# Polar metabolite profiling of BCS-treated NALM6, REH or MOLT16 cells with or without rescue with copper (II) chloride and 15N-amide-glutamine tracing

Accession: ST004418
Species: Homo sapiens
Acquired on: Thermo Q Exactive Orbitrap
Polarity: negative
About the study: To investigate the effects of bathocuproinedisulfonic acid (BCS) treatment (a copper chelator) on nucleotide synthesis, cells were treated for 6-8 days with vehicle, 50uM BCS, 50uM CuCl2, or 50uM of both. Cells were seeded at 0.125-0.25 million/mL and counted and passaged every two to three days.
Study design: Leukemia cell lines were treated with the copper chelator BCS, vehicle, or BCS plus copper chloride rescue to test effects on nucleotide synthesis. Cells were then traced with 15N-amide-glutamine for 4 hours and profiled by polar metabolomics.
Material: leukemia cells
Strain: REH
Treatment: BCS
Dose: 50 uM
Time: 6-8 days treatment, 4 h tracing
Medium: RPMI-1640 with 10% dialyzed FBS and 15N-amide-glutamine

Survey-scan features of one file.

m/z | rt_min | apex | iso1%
340.061 | 9.11 | 1.6e5 | -
353.073 | 9.11 | 1.6e5 | -
624.067 | 9.11 | 1.5e5 | -
273.093 | 9.11 | 1.5e5 | -
343.042 | 9.13 | 2.3e6 | 21
389.053 | 9.13 | 2.5e5 | -
111.010 | 9.13 | 1.7e6 | -
449.075 | 9.13 | 1.4e6 | -
95.980 | 9.13 | 5.4e5 | -
421.063 | 9.13 | 4.6e5 | -
122.993 | 9.13 | 3.5e5 | -
295.068 | 9.13 | 3.0e5 | -
564.952 | 9.13 | 2.9e5 | -
377.085 | 9.13 | 2.6e5 | -
499.053 | 9.13 | 2.3e5 | -
280.068 | 9.13 | 2.2e5 | -
266.089 | 9.13 | 2.1e5 | -
428.053 | 9.13 | 2.0e5 | -
256.237 | 9.13 | 1.9e5 | -
467.117 | 9.13 | 1.9e5 | -
391.090 | 9.13 | 1.9e5 | -
453.015 | 9.13 | 1.9e5 | -
265.020 | 9.13 | 1.8e5 | -
278.003 | 9.13 | 1.8e5 | -
479.086 | 9.13 | 1.8e5 | -
432.129 | 9.13 | 1.7e5 | -
519.077 | 9.13 | 1.5e5 | -
367.029 | 9.15 | 1.4e5 | -
175.000 | 9.16 | 1.8e6 | -
128.050 | 9.16 | 1.5e6 | -
271.004 | 9.16 | 1.3e6 | -
203.021 | 9.16 | 1.2e6 | -
369.057 | 9.16 | 1.2e6 | -
86.001 | 9.16 | 1.2e6 | -
201.022 | 9.16 | 1.0e6 | -
249.023 | 9.16 | 8.8e5 | -
218.031 | 9.16 | 7.0e5 | -
387.038 | 9.16 | 6.2e5 | 10
361.023 | 9.16 | 5.8e5 | -
79.957 | 9.16 | 4.7e5 | -
